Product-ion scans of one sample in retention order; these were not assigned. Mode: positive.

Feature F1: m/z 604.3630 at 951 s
strong (>30%): 130.1131 363.1771
medium (5-30%): 119.1500 322.1071 267.9311 133.0690 519.2930 419.2940 89.0990 305.3080 263.0890 475.3600 586.2680 261.2870 87.9871 184.0951 165.0880 587.3990 373.1190 146.9731 306.9530 102.1220

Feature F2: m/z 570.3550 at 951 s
strong (>30%): 89.1151 184.0540 133.1120 104.1320 371.2530 177.0791
medium (5-30%): 71.0511 552.3740 553.5110 87.0960 117.0871 327.2750 221.1310
weak (<5%): 499.3091 283.2360

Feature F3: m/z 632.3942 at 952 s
strong (>30%): 102.1151
medium (5-30%): 184.0060 119.0481
weak (<5%): 531.1130

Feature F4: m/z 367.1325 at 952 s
strong (>30%): 198.0840 197.0551
medium (5-30%): 101.0860 306.3640 312.2211
weak (<5%): 71.0230

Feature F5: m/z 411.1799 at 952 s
strong (>30%): 133.0190
medium (5-30%): 121.0950 165.0870 89.0220 71.0120 271.0870 111.0431 243.1260 85.1091
weak (<5%): 327.1391 56.9340

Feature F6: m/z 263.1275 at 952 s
strong (>30%): 83.0250 68.9880 84.9840 245.2300 81.0560 56.9210 109.0150 123.0950 135.0470 118.9980 111.0950 107.0240 54.9591 133.0430
medium (5-30%): 147.0810 163.1620 66.9710 71.0500 97.0890 121.0920 137.0750 105.0380

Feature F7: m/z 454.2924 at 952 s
strong (>30%): 314.2860
medium (5-30%): 313.2521 121.0520 89.0131 165.0880 71.0610 85.1201 133.0880 231.0681 314.9741 102.1380 305.2210 149.0620 57.0620 437.2851 94.9880 135.0350 177.0910
weak (<5%): 258.2121 80.9831 419.2130 285.0250

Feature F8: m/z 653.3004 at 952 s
strong (>30%): 597.2730 369.1920
medium (5-30%): 313.1891 367.0930 541.2211 83.0421 180.9910 283.1630 184.0681 635.2750
weak (<5%): 579.2260

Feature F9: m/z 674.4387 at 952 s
strong (>30%): 184.0201
medium (5-30%): 185.0181 186.0560

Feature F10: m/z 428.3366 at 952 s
strong (>30%): 358.9540 133.1320 204.0901 203.0780 272.1541 271.2180 121.1171 205.0130
medium (5-30%): 71.0570 73.0021 149.0800 186.2160 165.0430 56.9740 98.9500 85.0500 185.1170 139.0610 89.0550 91.0610 122.0680 119.0640

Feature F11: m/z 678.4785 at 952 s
strong (>30%): 200.1730 154.0600 182.0690
medium (5-30%): 184.1241 156.1230 98.1151 69.0640 126.1580 112.0461 137.1170 133.0420 174.1070 109.0991 84.0090
weak (<5%): 89.0581 121.1330 291.1981 93.1111

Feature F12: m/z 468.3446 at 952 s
strong (>30%): 89.0370 133.0791 104.0731 283.1570
medium (5-30%): 468.3451 177.0291 184.0860 71.0770 451.3791 85.1151 56.9740 257.2690 195.0981
weak (<5%): 239.0400

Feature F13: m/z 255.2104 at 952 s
strong (>30%): 199.1100 171.0880 56.9231 157.0910 69.0491 95.0760
medium (5-30%): 97.0870 173.1020 185.0990 159.0780 109.0940 195.0690 83.1011 54.9850 143.0940 237.1801 121.1470 81.0820 213.1281 107.0950 70.9641 134.9980

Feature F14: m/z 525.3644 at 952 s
strong (>30%): 184.1030 185.0121 186.0291
medium (5-30%): 187.1130

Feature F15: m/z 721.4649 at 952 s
strong (>30%): 609.3780 124.9670 721.4590 168.9711 184.0880 483.3060 291.2271 121.0920 247.1370 165.0930 88.9690 85.0721
medium (5-30%): 71.0510 213.1170 257.2471 147.0181 87.0340 185.1181 231.0391 209.1050 133.0700 300.9510

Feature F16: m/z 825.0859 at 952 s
strong (>30%): 227.0690 246.9800 228.9540
medium (5-30%): 597.4841 265.1420 170.9851 459.4140 772.3090 758.9620 301.1080 150.9030 763.7510 629.1340 807.1301 199.0060 219.0470 808.3990 727.0050 412.3420 619.7061 588.6540 207.1450

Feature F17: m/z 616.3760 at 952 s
strong (>30%): 142.1720 363.1700
medium (5-30%): 419.2620 307.1700 475.3250

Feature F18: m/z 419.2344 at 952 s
strong (>30%): 364.1730 308.1411 307.2510 251.1470 252.1001
medium (5-30%): 363.1960

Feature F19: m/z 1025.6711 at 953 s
strong (>30%): 184.0011 492.3781 551.4110
medium (5-30%): 146.9630 497.4030 104.1171 496.3600 346.3491 185.0421 530.4830 529.4530

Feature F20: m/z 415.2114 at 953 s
strong (>30%): 119.0740 120.0800

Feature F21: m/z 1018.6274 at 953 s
strong (>30%): 184.0930 485.3610 544.3290
medium (5-30%): 104.0690 497.4041 185.0591 146.9171 496.4920 86.0021 339.3260 522.3701 523.3720

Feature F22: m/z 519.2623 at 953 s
strong (>30%): 460.3250 104.1291
medium (5-30%): 459.3170 146.9651 86.0841 314.2770

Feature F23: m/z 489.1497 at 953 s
strong (>30%): 105.1050 411.1120 123.0060
medium (5-30%): 418.9170 86.0740 401.0400 319.2300 415.1880 193.1541 465.9890 94.9930 392.3760 392.9980 195.1561 471.1950 89.0820
weak (<5%): 119.0500 71.0320 445.4101 132.9690 83.0690 221.0760

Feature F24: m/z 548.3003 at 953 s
strong (>30%): 239.0970 221.0681 225.0370 491.4420 299.0060 295.1530 369.1220
medium (5-30%): 149.0311 74.0820 166.9910 119.0841 345.3351 146.9921 76.0520 184.0840 120.1110 86.0950 355.0991 72.9291 312.9510 227.0610 281.1010

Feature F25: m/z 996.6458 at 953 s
strong (>30%): 184.0280 520.3060 521.2830 86.1211 519.2811
medium (5-30%): 498.3180 461.2831 84.0200 186.0081 459.0630 522.3500 460.4560 500.4601 527.0281 277.0480 216.0591 459.6690 499.3481 187.0070 978.5620 928.2820 501.3030

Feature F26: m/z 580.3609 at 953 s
strong (>30%): 184.0220
medium (5-30%): 104.1240
weak (<5%): 478.2380 86.1010

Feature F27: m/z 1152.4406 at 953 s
strong (>30%): 363.1710 182.1450 505.0610 615.5660
medium (5-30%): 1134.5460 710.7141 251.0450 307.2140 200.0820 631.5040 274.2520 516.9950 518.4230 676.4200 255.0280 1003.4340 613.4770 740.8350 811.9910 164.0320 86.0210 766.1300

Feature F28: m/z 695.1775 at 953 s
strong (>30%): 184.0030 200.1021 153.9661 590.8661 125.0560 214.1581 468.8950 182.2271 104.1210 429.2431 451.7400
medium (5-30%): 440.9300 552.9550 426.7341 634.9790 149.0091 96.9071 560.1850 98.0220 117.0750 356.7420 451.1790

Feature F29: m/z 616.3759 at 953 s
strong (>30%): 142.1030
medium (5-30%): 143.0430 364.1820 88.0551 363.2120 420.2640
weak (<5%): 419.2490

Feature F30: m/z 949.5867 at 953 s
strong (>30%): 364.1891 363.1840 420.2560 365.1990 307.1100
medium (5-30%): 308.0681 419.2930 421.2660 309.1700 251.0471 252.0551
weak (<5%): 475.2291 476.3361

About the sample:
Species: Homo sapiens
Acquired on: Orbitrap Eclipse
Study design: Lipidomics of NIST SRM 1950 reference plasma was used to test a capillary LC/nanoelectrospray method on an Orbitrap Tribrid instrument. MS/MS acquisition in the Orbitrap analyzer was compared with acquisition in the quadrupole linear ion trap (QLT), each in triplicate.
Material: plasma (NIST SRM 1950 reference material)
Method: MS/MS in quadrupole linear ion trap
Study: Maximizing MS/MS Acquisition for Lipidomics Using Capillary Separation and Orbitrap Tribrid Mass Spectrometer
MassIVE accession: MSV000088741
